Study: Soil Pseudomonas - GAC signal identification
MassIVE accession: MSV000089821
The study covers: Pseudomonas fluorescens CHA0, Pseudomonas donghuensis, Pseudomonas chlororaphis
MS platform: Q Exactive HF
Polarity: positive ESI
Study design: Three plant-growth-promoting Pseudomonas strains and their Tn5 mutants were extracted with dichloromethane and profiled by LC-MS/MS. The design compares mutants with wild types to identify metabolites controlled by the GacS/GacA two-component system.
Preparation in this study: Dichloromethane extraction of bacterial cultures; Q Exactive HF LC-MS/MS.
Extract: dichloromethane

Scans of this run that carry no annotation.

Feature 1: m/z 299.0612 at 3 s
285.0274   100.0
268.9960   30.8
91.0577   25.8
283.0480   22.7
73.0472   14.3
227.0412   8.6
93.0544   6.9
299.0598   6.3
284.0287   5.1
72.0053   3.9

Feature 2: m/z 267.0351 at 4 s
91.0577   100.0
73.0474   66.7
229.0005   34.6
252.9809   18.9
267.0322   15.4
253.8599   10.0
122.0446   9.5
75.0643   9.2
99.9349   9.2

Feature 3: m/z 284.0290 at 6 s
269.9784   100.0
270.0024   34.7
91.0577   25.0
224.9726   22.6
73.0474   17.7
209.0145   16.4

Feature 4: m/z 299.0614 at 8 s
285.0276   100.0
268.9968   30.6
91.0577   24.3
283.0492   17.0
73.0473   12.2
227.0392   9.9
224.9644   7.4
267.0195   5.6
93.0547   5.5
299.0615   5.0
241.2928   4.6
75.0441   3.6
237.9621   3.5
60.9483   3.1

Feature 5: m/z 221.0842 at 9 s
91.0578   100.0
73.0473   37.3
221.0851   10.5
111.0802   3.2

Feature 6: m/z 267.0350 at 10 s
91.0577   100.0
73.0474   53.8
229.0004   20.6
252.9835   18.1
227.0214   13.1
265.0188   12.0
224.9734   11.3
267.0316   9.8
166.0724   7.3

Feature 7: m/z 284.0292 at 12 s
269.9780   100.0
270.0004   53.5
91.0574   31.8
68.0563   15.4

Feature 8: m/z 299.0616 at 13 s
285.0281   100.0
299.0615   87.7
268.9966   41.3
91.0578   29.7
73.0473   15.4
293.0718   14.4
224.9652   14.0
86.0606   12.0
267.3027   12.0
171.9080   11.0

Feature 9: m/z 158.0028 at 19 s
125.0025   100.0
97.0079   37.6
106.9922   20.7
78.9975   7.7
72.0813   5.7
113.0600   4.0

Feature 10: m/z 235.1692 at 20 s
235.1691   100.0
57.0705   43.4
179.1064   35.2
86.0974   5.1

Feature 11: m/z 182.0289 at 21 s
159.0130   100.0
130.9819   20.0
116.9662   16.3
144.9974   15.1
156.9976   7.7
80.9455   5.2

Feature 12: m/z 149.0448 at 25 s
91.0578   100.0
93.0368   53.8
121.0284   49.7
149.0446   44.4
73.0473   43.5
75.0266   35.4
111.0226   24.9
65.0389   19.0

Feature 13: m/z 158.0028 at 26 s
125.0025   100.0
97.0079   34.3
106.9922   21.2
78.9975   7.7
72.0814   5.9
113.0599   5.4

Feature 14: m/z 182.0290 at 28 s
159.0130   100.0
130.9819   21.3
116.9663   16.5
144.9971   13.3
156.9975   7.8
80.9457   4.2
175.0083   3.1

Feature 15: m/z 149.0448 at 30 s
91.0578   100.0
93.0375   55.4
149.0448   52.5
73.0473   34.3
75.0267   26.9
121.0284   23.3
127.8725   14.0
116.0416   12.5
54.9610   11.0
51.0396   10.4

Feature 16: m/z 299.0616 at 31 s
299.0615   100.0
285.0303   32.8
283.0290   21.7
268.9970   9.9
91.0577   8.1
250.1218   6.7
240.1335   6.3
223.0839   6.1

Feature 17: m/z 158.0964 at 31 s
125.0026   100.0
158.0964   84.7
97.0079   34.9
106.9921   21.8
78.9976   7.2
72.0814   4.9
113.0600   4.6
55.9351   4.0

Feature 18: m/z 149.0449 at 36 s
91.0578   100.0
149.0453   62.4
93.0372   47.4
73.0475   41.5
121.0284   28.7
75.0268   26.1
79.0551   11.1
71.9560   9.0
109.0953   8.9
121.0897   8.7
94.9776   7.9

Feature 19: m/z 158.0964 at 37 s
125.0026   100.0
158.0964   90.4
97.0080   39.4
106.9922   23.8
78.9975   9.2
72.0814   6.4
55.9351   6.2
113.0600   5.4
146.9613   5.0
128.9508   3.2

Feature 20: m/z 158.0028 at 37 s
125.0026   100.0
97.0079   35.9
106.9922   21.1
78.9975   8.1
72.0813   5.5
113.0600   4.9

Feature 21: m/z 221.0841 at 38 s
91.0578   100.0
73.0473   38.4
221.0863   10.5
111.0810   3.8

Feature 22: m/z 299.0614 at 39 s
299.0609   100.0
285.0291   28.9
283.0290   16.1
268.9955   13.7
269.0414   12.7
91.0575   11.7
276.1226   8.9
84.9601   8.8
73.0472   7.0
225.0415   6.1
65.9606   5.0
184.1283   5.0
281.1685   4.6

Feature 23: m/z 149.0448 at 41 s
91.0578   100.0
149.0451   46.6
93.0370   38.8
73.0473   35.0
121.0286   25.2
75.0266   23.2
65.0391   9.8

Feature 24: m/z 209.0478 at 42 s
209.0480   100.0
203.9381   57.5

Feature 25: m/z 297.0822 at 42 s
283.0303   100.0
271.0734   46.7
266.9985   36.9
91.0578   32.7
253.0626   20.2
281.0490   16.9
73.0473   16.2
225.0423   13.6
287.0688   12.7
269.0577   11.1
245.0215   10.8
227.0115   10.1
265.0202   7.7
141.9948   4.6
153.0655   4.3
160.0054   3.9
225.7613   3.7
179.1174   3.3

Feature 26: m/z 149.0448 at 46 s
91.0578   100.0
73.0473   44.8
149.0443   44.8
93.0369   43.8
121.0284   26.3
75.0266   15.7
131.0325   10.1
121.0653   8.4
121.0390   7.6

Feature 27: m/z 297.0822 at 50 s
283.0301   100.0
271.0739   41.7
91.0577   34.7
266.9993   33.9
253.0623   19.8
281.0510   14.6
269.0589   12.6
73.0473   12.0
225.0429   11.4
245.0211   11.3
227.0109   10.5
287.0685   10.0
221.1162   8.7
153.0656   5.7
265.0225   5.2
141.9952   4.9
167.1172   4.3
267.0331   4.2

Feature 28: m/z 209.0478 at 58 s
209.0477   100.0
203.9378   95.6

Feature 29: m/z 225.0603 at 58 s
86.0971   100.0
209.0110   64.0

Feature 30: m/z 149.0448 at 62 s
91.0578   100.0
149.0449   70.5
93.0372   53.2
73.0475   48.9
121.0284   25.4
75.0266   24.4
65.0393   12.9
121.0390   12.2
115.9701   11.4
138.9862   11.2
141.0889   11.0
133.0148   9.9

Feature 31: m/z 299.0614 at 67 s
299.0614   100.0
285.0287   24.7
283.0278   22.1
91.0577   7.9
224.0374   7.7
268.9987   7.0
73.0473   6.0
77.0124   4.2
50.9600   4.1
61.9622   3.9

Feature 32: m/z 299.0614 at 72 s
299.0610   100.0
285.0280   32.3
283.0291   17.4
91.0574   10.4
268.9961   10.3
224.0379   8.1
287.0818   7.6
281.0528   4.8

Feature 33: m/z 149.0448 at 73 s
91.0578   100.0
149.0445   60.1
93.0371   55.4
75.0267   27.3
121.0283   26.7
73.0473   22.4
65.0393   10.7
131.0236   9.1
131.9057   8.9
84.8969   6.9

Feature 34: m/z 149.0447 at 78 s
91.0579   100.0
149.0451   77.0
93.0371   58.3
73.0473   51.6
75.0266   39.6
121.0284   36.1
115.9701   16.6
65.0393   14.9
116.9664   11.8
121.0645   10.2
121.0392   8.4
90.1037   8.2
67.8957   8.0

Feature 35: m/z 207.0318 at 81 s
203.9382   100.0
135.0232   32.4
153.0329   21.4
185.9274   15.0
123.0227   14.9
181.1333   14.7
106.0566   13.6
146.0596   13.3

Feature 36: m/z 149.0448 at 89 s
91.0579   100.0
149.0447   55.8
93.0368   31.9
73.0472   31.4
121.0284   22.9
75.0268   20.4
65.0392   13.5
115.9697   8.9
121.0387   8.6
123.8319   6.9

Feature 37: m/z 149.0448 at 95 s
91.0578   100.0
149.0444   57.3
73.0472   46.1
121.0280   36.3
93.0368   35.6
75.0266   33.8

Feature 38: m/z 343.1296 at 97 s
343.1289   100.0
213.0667   14.2
96.0986   5.6
286.7518   4.7

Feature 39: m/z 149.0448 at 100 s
91.0578   100.0
73.0473   55.9
149.0446   54.3
93.0372   48.5
121.0287   42.7
75.0267   29.7
65.0391   12.9
115.9703   12.4
121.0378   8.5
51.9364   8.1

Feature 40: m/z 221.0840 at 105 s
91.0577   100.0
73.0473   34.2
221.0825   8.0

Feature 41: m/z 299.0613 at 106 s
299.0612   100.0
285.0284   35.9
143.0941   21.0
283.0308   20.5
281.0500   10.3
271.1244   9.7
202.1067   9.6
268.9963   8.8
91.0576   7.9
188.0495   7.4
216.1232   6.5
141.1604   5.6

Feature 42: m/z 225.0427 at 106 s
225.0421   100.0
209.0298   3.5
132.0304   2.6
204.7667   2.6
169.0958   2.5
80.0541   1.8

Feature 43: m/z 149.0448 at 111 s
91.0578   100.0
149.0447   67.6
73.0472   37.4
93.0368   35.0
121.0285   27.6
75.0264   17.7
115.9699   14.2
65.0393   10.4

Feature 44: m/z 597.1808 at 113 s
343.0759   100.0
371.0718   26.0
569.1816   11.3
325.0670   7.5
327.0797   6.1
303.3293   6.0
353.0560   4.5
125.9308   4.0
155.0605   4.0

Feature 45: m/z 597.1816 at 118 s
343.0761   100.0
371.0731   27.1
569.1856   11.6
353.0614   8.2
303.3105   5.6
223.0571   5.2
123.0900   4.6
502.5339   4.5

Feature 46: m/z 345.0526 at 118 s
317.0580   100.0
301.0621   12.0
299.0494   11.5
70.0657   3.9
234.1376   3.2
317.8901   3.2

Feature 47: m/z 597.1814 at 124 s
343.0763   100.0
353.0612   14.3
569.1865   14.2
371.0717   6.3

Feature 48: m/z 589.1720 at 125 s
317.0576   100.0
318.0617   25.7
345.0565   20.2
220.2205   14.7
70.0656   11.7
343.0753   11.6
299.0466   9.8
173.1195   9.5
346.0550   9.1
104.0625   7.3
174.1223   6.5
301.0639   4.9
452.1055   4.4
219.0556   4.3
254.8525   4.1
483.8998   3.9
153.8754   3.7
70.0697   3.5

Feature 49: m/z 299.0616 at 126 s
299.0622   100.0
285.0270   36.7
220.2765   35.6
73.0476   13.1
283.0304   12.2
268.9939   11.0
152.9652   10.5
164.9993   10.2
271.0527   9.2
66.0229   7.5

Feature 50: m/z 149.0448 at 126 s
91.0578   100.0
93.0374   60.5
149.0454   50.7
73.0474   43.6
132.0526   42.3
121.0286   32.2
75.0265   29.1
104.0577   13.7
64.9720   8.0

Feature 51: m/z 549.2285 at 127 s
549.2287   100.0
531.2167   25.1
485.2103   20.5
323.1177   19.0
219.9268   16.4
503.2221   15.0
305.1072   7.4
513.2087   6.1
341.0843   5.5
433.1870   5.3
96.9816   5.2
499.8234   5.0
61.0242   4.8
160.0554   4.7
354.3605   4.6
320.7394   4.3
223.0020   4.1
56.9219   4.1

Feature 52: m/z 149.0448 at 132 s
91.0578   100.0
93.0373   62.7
149.0449   51.6
73.0472   47.5
121.0285   38.3
75.0265   30.5
132.0522   17.8
65.0391   16.0
121.0385   13.3

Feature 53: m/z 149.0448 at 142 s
91.0578   100.0
149.0445   42.4
73.0473   41.8
93.0370   39.1
121.0283   30.0
75.0267   22.7
115.9704   13.4
56.0653   7.2

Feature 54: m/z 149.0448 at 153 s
91.0578   100.0
149.0445   56.4
121.0289   45.3
93.0368   44.4
73.0473   41.0
75.0267   27.0
65.0390   14.6
121.0656   12.4
98.1022   10.5
66.0282   9.8

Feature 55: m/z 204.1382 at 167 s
204.1380   100.0
186.0549   11.9
189.1160   3.8
88.0213   2.5
82.9024   2.4
53.9954   2.3

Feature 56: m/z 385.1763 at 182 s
385.1762   100.0
255.1130   11.0
303.3220   7.8
70.0654   6.0
57.9002   5.7
64.8990   5.0

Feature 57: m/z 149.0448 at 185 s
91.0578   100.0
149.0443   57.2
93.0370   55.1
121.0284   51.7
73.0471   49.7
131.0492   28.9
75.0267   24.2
65.0391   14.8

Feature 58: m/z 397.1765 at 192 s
397.1761   100.0
315.1339   10.8
253.0973   10.5
219.7798   7.0
219.8053   6.5
303.3219   6.1
379.1663   5.6
130.8658   5.3
267.1494   4.9
89.0943   4.4
65.0924   4.1
78.0961   3.9
51.0293   3.7

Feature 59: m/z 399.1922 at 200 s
399.1918   100.0
255.1127   14.0
381.1798   9.7
71.0862   5.1
303.3286   4.8
84.8686   3.8
139.1601   3.7

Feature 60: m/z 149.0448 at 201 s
91.0579   100.0
149.0446   51.8
93.0374   49.0
121.0283   47.7
73.0472   35.0
75.0265   28.9
65.0392   17.6
121.0644   16.4
71.9316   13.4
56.9321   12.1
54.9794   9.9

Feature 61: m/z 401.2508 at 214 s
401.2503   100.0
74.0969   41.7
359.2033   10.6
303.3137   7.7
173.8769   4.1
383.9134   4.0
59.8909   3.6

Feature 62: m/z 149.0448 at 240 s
91.0578   100.0
121.0288   43.1
93.0373   40.4
149.0446   36.7
73.0471   30.0
75.0265   23.0
93.0699   10.6
121.0386   9.9
68.9594   9.4
53.0768   9.0
79.9904   7.6

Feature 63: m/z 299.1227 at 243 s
255.1328   100.0
299.1225   98.8
195.1379   17.3
222.0660   7.2
285.0280   5.4
123.1170   3.8
57.0705   3.2

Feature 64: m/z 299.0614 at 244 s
255.1328   100.0
299.0641   26.5
195.1383   10.1
124.9846   6.7
192.9601   5.9
91.0786   5.2

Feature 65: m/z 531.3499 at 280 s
531.3502   100.0
119.0854   21.1
489.3006   13.9
225.0195   9.4
226.7444   6.1
187.1335   6.1
134.0127   6.1
225.0429   5.6
119.8957   5.4

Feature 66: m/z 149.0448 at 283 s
91.0577   100.0
93.0372   51.4
149.0449   47.7
73.0473   37.0
121.0281   35.6
107.0490   35.3
121.0656   13.8
121.0385   13.7
75.0269   13.4
112.0379   12.4

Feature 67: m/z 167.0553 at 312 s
167.0552   100.0
139.1228   43.8
69.0702   34.2
107.0859   34.2
149.1331   30.4
60.0159   29.9
50.9255   26.3

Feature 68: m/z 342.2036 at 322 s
342.2038   100.0
133.0650   34.7
188.0673   30.7
74.0967   14.8
225.0407   10.9
265.1050   8.1
235.2265   5.2

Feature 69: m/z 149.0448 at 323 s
91.0579   100.0
121.0284   69.2
73.0474   59.8
149.0450   51.1
93.0370   46.1
75.0269   29.8
65.0392   22.2
93.0701   21.7
121.0384   19.9
119.8895   17.7
121.0642   17.4
141.9995   15.4

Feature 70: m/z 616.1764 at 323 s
616.1766   100.0
557.1633   83.3
498.1502   33.8
289.7741   4.3

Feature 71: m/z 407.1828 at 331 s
407.1817   100.0
133.0649   48.2
74.0968   35.5
303.3391   12.3
386.8181   8.3
137.0260   8.1
280.1945   7.5

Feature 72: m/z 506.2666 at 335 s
74.0969   100.0
119.0856   15.4
57.0705   10.7

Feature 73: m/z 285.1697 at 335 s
171.0137   100.0
155.0189   21.4
237.0969   18.0
153.0032   10.9
221.1021   5.5

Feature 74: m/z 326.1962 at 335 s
171.0137   100.0
237.0969   41.8
303.1802   20.6
155.0189   19.7
221.1021   11.8
153.0033   9.5
219.0864   3.4
